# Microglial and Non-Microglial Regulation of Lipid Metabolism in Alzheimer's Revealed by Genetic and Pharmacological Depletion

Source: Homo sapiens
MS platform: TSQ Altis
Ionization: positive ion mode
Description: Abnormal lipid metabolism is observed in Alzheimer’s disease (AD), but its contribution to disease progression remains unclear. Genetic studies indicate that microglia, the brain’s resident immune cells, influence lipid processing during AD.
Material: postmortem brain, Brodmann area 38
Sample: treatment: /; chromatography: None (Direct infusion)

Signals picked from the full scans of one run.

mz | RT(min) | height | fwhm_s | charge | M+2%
353.1 | 0.49 | 4.4e5 | 3 | 1 | -
532.3 | 0.49 | 4.2e5 | 2 | 1 | -
295.1 | 0.49 | 4.0e5 | 3 | - | -
445.3 | 0.49 | 3.4e5 | 3 | - | -
371.2 | 0.49 | 2.1e5 | 3 | 1 | -
294.0 | 0.49 | 2.0e5 | 3 | - | -
538.2 | 0.49 | 1.4e5 | 3 | - | -
370.4 | 0.49 | 1.3e5 | 3 | - | -
504.3 | 0.49 | 1.1e5 | 5 | - | -
365.1 | 0.51 | 1.1e7 | 3 | - | -
363.3 | 0.51 | 1.2e6 | 3 | 1 | -
219.1 | 0.51 | 1.1e6 | 3 | - | -
286.1 | 0.51 | 9.9e5 | 3 | 1 | 7
218.1 | 0.51 | 9.2e5 | 3 | - | -
220.1 | 0.51 | 6.8e5 | 3 | - | -
458.2 | 0.51 | 6.2e5 | 3 | - | -
419.2 | 0.51 | 2.9e5 | 4 | - | -
472.2 | 0.51 | 2.8e5 | 4 | 1 | -
565.2 | 0.51 | 2.8e5 | 3 | - | -
393.2 | 0.51 | 2.6e5 | 4 | 1 | -
471.2 | 0.51 | 2.2e5 | 3 | - | -
440.3 | 0.51 | 2.0e5 | 3 | - | -
317.0 | 0.51 | 1.1e5 | 3 | - | -
245.1 | 0.52 | 3.1e6 | 8 | 1 | -
209.0 | 0.52 | 1.7e6 | 3 | - | -
579.4 | 0.52 | 1.1e6 | 4 | 1 | 15
578.3 | 0.52 | 9.6e5 | 5 | - | -
210.1 | 0.52 | 8.5e5 | 3 | - | -
577.4 | 0.52 | 5.9e5 | 5 | - | -
429.3 | 0.52 | 5.2e5 | 4 | - | -
208.0 | 0.52 | 4.4e5 | 3 | - | -
581.2 | 0.52 | 4.1e5 | 4 | - | -
547.2 | 0.52 | 3.1e5 | 5 | - | -
430.2 | 0.52 | 3.0e5 | 3 | - | -
377.2 | 0.52 | 2.9e5 | 2 | 1 | -
228.0 | 0.52 | 2.5e5 | 3 | - | -
509.3 | 0.52 | 2.4e5 | 8 | - | -
446.1 | 0.52 | 2.1e5 | 4 | 1 | -
548.2 | 0.52 | 1.9e5 | 5 | - | -
383.3 | 0.52 | 1.7e5 | 3 | - | -
376.4 | 0.52 | 1.6e5 | 5 | - | -
320.1 | 0.52 | 1.3e5 | 3 | - | -
282.1 | 0.52 | 1.2e5 | 3 | - | -
410.5 | 0.52 | 1.1e5 | 3 | 1 | -
213.1 | 0.53 | 1.6e6 | 3 | 1 | -
402.2 | 0.53 | 1.3e6 | 4 | 1 | 16
401.4 | 0.53 | 1.2e6 | 3 | - | -
323.1 | 0.53 | 1.0e6 | 3 | 1 | -
291.1 | 0.53 | 9.8e5 | 3 | 1 | -
568.4 | 0.53 | 6.9e5 | 3 | 1 | -
290.2 | 0.53 | 5.9e5 | 3 | - | -
529.4 | 0.53 | 5.6e5 | 5 | - | -
566.0 | 0.53 | 5.5e5 | 2 | - | -
567.3 | 0.53 | 4.8e5 | 5 | - | -
223.0 | 0.53 | 4.6e5 | 5 | - | -
566.5 | 0.53 | 4.4e5 | 4 | - | -
587.2 | 0.53 | 3.5e5 | 2 | - | -
588.2 | 0.53 | 3.5e5 | 4 | 1 | -
376.1 | 0.53 | 3.1e5 | 6 | - | -
423.2 | 0.53 | 3.0e5 | 3 | - | -
570.3 | 0.53 | 2.8e5 | 6 | 1 | -
569.1 | 0.53 | 2.7e5 | 5 | - | -
478.2 | 0.53 | 2.3e5 | 4 | 1 | -
422.4 | 0.53 | 2.1e5 | 3 | - | -
222.0 | 0.53 | 2.1e5 | 3 | - | -
543.3 | 0.53 | 2.0e5 | 4 | - | -
495.2 | 0.53 | 1.7e5 | 6 | - | -
527.1 | 0.53 | 1.4e5 | 3 | - | -
469.4 | 0.53 | 1.3e5 | 4 | - | -
492.8 | 0.53 | 1.1e5 | 3 | - | -
496.3 | 0.55 | 8.6e5 | 3 | 1 | -
441.4 | 0.55 | 7.5e5 | 3 | - | -
389.1 | 0.55 | 6.8e5 | 3 | 1 | -
329.1 | 0.55 | 6.3e5 | 3 | 1 | -
498.3 | 0.55 | 5.2e5 | 4 | 1 | -
442.2 | 0.55 | 5.2e5 | 3 | 1 | 15
302.2 | 0.55 | 5.1e5 | 2 | - | -
303.1 | 0.55 | 5.1e5 | 3 | - | -
258.1 | 0.55 | 4.0e5 | 3 | - | -
460.3 | 0.55 | 2.8e5 | 4 | 1 | 18
417.2 | 0.55 | 2.3e5 | 3 | 1 | -
278.1 | 0.55 | 2.1e5 | 3 | - | -
259.0 | 0.55 | 1.7e5 | 3 | - | -
256.1 | 0.55 | 1.2e5 | 4 | - | -
503.2 | 0.55 | 1.1e5 | 3 | - | -
540.8 | 0.55 | 9.8e4 | 6 | - | -
366.1 | 0.56 | 2.1e6 | 3 | 1 | -
332.2 | 0.56 | 1.1e6 | 3 | - | -
267.0 | 0.56 | 1.0e6 | 3 | - | -
434.4 | 0.56 | 8.6e5 | 4 | - | -
433.2 | 0.56 | 8.5e5 | 3 | - | -
407.2 | 0.56 | 8.2e5 | 4 | - | -
266.2 | 0.56 | 3.6e5 | 3 | - | -
594.4 | 0.56 | 2.6e5 | 5 | - | -
331.2 | 0.56 | 2.5e5 | 3 | - | -
437.2 | 0.56 | 2.4e5 | 3 | 1 | -
542.6 | 0.56 | 1.9e5 | 4 | - | -
491.4 | 0.56 | 1.1e5 | 3 | - | -
586.0 | 0.56 | 9.8e4 | 10 | - | -
318.1 | 0.56 | 9.5e4 | 3 | - | -
337.0 | 0.57 | 6.9e6 | 5 | 1 | 2
363.2 | 0.57 | 9.4e5 | 3 | - | -
362.2 | 0.57 | 6.3e5 | 3 | - | -
304.2 | 0.57 | 6.2e5 | 4 | - | -
508.3 | 0.57 | 5.2e5 | 5 | - | -
381.1 | 0.57 | 4.6e5 | 3 | - | -
207.1 | 0.57 | 4.6e5 | 3 | - | -
458.2 | 0.57 | 4.0e5 | 3 | 1 | -
221.0 | 0.57 | 3.7e5 | 3 | - | -
230.1 | 0.57 | 3.1e5 | 3 | - | -
220.1 | 0.57 | 3.1e5 | 3 | - | -
455.2 | 0.57 | 3.0e5 | 4 | 1 | -
471.2 | 0.57 | 2.6e5 | 5 | 1 | -
571.8 | 0.57 | 2.0e5 | 7 | - | -
556.2 | 0.57 | 1.8e5 | 4 | - | -
531.3 | 0.57 | 1.6e5 | 4 | - | -
208.0 | 0.57 | 1.5e5 | 3 | - | -
470.4 | 0.57 | 1.4e5 | 4 | - | -
410.1 | 0.57 | 1.3e5 | 5 | - | -
457.3 | 0.57 | 1.2e5 | 3 | - | -
396.2 | 0.57 | 1.2e5 | 5 | - | -
305.1 | 0.59 | 3.7e6 | 3 | 1 | 15
351.1 | 0.59 | 2.4e6 | 3 | 1 | -
262.0 | 0.59 | 2.1e6 | 5 | - | -
201.0 | 0.59 | 1.4e6 | 5 | - | -
353.2 | 0.59 | 1.2e6 | 2 | - | -
249.1 | 0.59 | 8.9e5 | 3 | - | -
355.1 | 0.59 | 7.7e5 | 3 | 1 | -
463.2 | 0.59 | 4.9e5 | 5 | - | -
354.1 | 0.59 | 4.9e5 | 4 | - | -
595.4 | 0.59 | 4.4e5 | 5 | - | -
431.1 | 0.59 | 3.7e5 | 6 | - | -
200.2 | 0.59 | 3.1e5 | 3 | - | -
510.2 | 0.59 | 2.1e5 | 3 | - | -
432.2 | 0.59 | 1.9e5 | 4 | - | -
451.4 | 0.59 | 1.7e5 | 4 | - | -
216.0 | 0.59 | 1.6e5 | 5 | - | -
542.1 | 0.59 | 1.1e5 | 4 | - | -
596.9 | 0.59 | 9.8e4 | 10 | - | -
239.1 | 0.60 | 1.6e6 | 6 | 1 | -
597.4 | 0.60 | 1.2e6 | 6 | - | -
464.3 | 0.60 | 9.3e5 | 3 | 1 | 6
598.3 | 0.60 | 9.2e5 | 3 | 1 | -
379.2 | 0.60 | 8.8e5 | 3 | 1 | -
596.3 | 0.60 | 8.0e5 | 6 | - | -
237.1 | 0.60 | 6.7e5 | 3 | - | -
345.1 | 0.60 | 5.6e5 | 3 | 1 | -
244.0 | 0.60 | 5.3e5 | 3 | - | -
402.2 | 0.60 | 4.9e5 | 3 | 1 | -
384.2 | 0.60 | 4.1e5 | 3 | - | -
525.2 | 0.60 | 3.4e5 | 3 | 1 | -
238.0 | 0.60 | 2.4e5 | 3 | - | -
429.2 | 0.60 | 2.0e5 | 3 | - | -
521.3 | 0.60 | 1.7e5 | 3 | - | -
482.3 | 0.60 | 1.6e5 | 4 | - | -
483.2 | 0.60 | 1.1e5 | 4 | - | -
474.2 | 0.60 | 1.1e5 | 6 | 1 | -
251.1 | 0.61 | 8.3e5 | 3 | - | -
360.2 | 0.61 | 7.3e5 | 2 | 1 | -
544.4 | 0.61 | 5.5e5 | 3 | 1 | -
557.3 | 0.61 | 4.7e5 | 6 | 1 | 25
367.1 | 0.61 | 4.0e5 | 3 | - | -
359.2 | 0.61 | 3.2e5 | 3 | - | -
401.1 | 0.61 | 3.1e5 | 3 | - | -
490.2 | 0.61 | 2.6e5 | 4 | 1 | -
587.3 | 0.61 | 2.5e5 | 4 | - | -
558.1 | 0.61 | 2.2e5 | 6 | 1 | -
586.8 | 0.61 | 1.9e5 | 3 | - | -
392.1 | 0.61 | 1.5e5 | 2 | - | -
489.4 | 0.61 | 9.9e4 | 3 | - | -
589.6 | 0.61 | 9.7e4 | 15 | - | -
204.0 | 0.63 | 2.4e6 | 3 | - | -
423.3 | 0.63 | 1.0e6 | 3 | 1 | 12
297.1 | 0.63 | 8.6e5 | 3 | - | -
497.3 | 0.63 | 7.5e5 | 3 | 1 | 18
283.1 | 0.63 | 6.7e5 | 3 | - | -
298.2 | 0.63 | 5.8e5 | 3 | - | -
203.0 | 0.63 | 4.8e5 | 3 | - | -
500.3 | 0.63 | 4.6e5 | 3 | - | -
377.2 | 0.63 | 4.5e5 | 6 | - | -
232.0 | 0.63 | 4.2e5 | 3 | - | -
578.2 | 0.63 | 3.3e5 | 4 | 1 | -
255.2 | 0.63 | 3.3e5 | 3 | - | -
501.2 | 0.63 | 3.0e5 | 3 | 1 | -
424.2 | 0.63 | 2.6e5 | 4 | - | -
378.1 | 0.63 | 2.4e5 | 3 | - | -
446.2 | 0.63 | 2.2e5 | 5 | - | -
411.2 | 0.63 | 1.9e5 | 4 | - | -
256.1 | 0.63 | 1.7e5 | 4 | - | -
556.9 | 0.63 | 1.2e5 | 7 | - | -
311.2 | 0.64 | 9.3e5 | 3 | 1 | 14
417.4 | 0.64 | 7.1e5 | 4 | - | -
399.2 | 0.64 | 5.7e5 | 5 | - | -
241.0 | 0.64 | 5.7e5 | 5 | - | -
577.3 | 0.64 | 5.2e5 | 6 | - | -
418.2 | 0.64 | 5.1e5 | 4 | 1 | 6
576.0 | 0.64 | 5.0e5 | 3 | - | -
574.4 | 0.64 | 4.8e5 | 3 | - | -
576.6 | 0.64 | 3.6e5 | 7 | - | -
575.2 | 0.64 | 3.6e5 | 6 | - | -
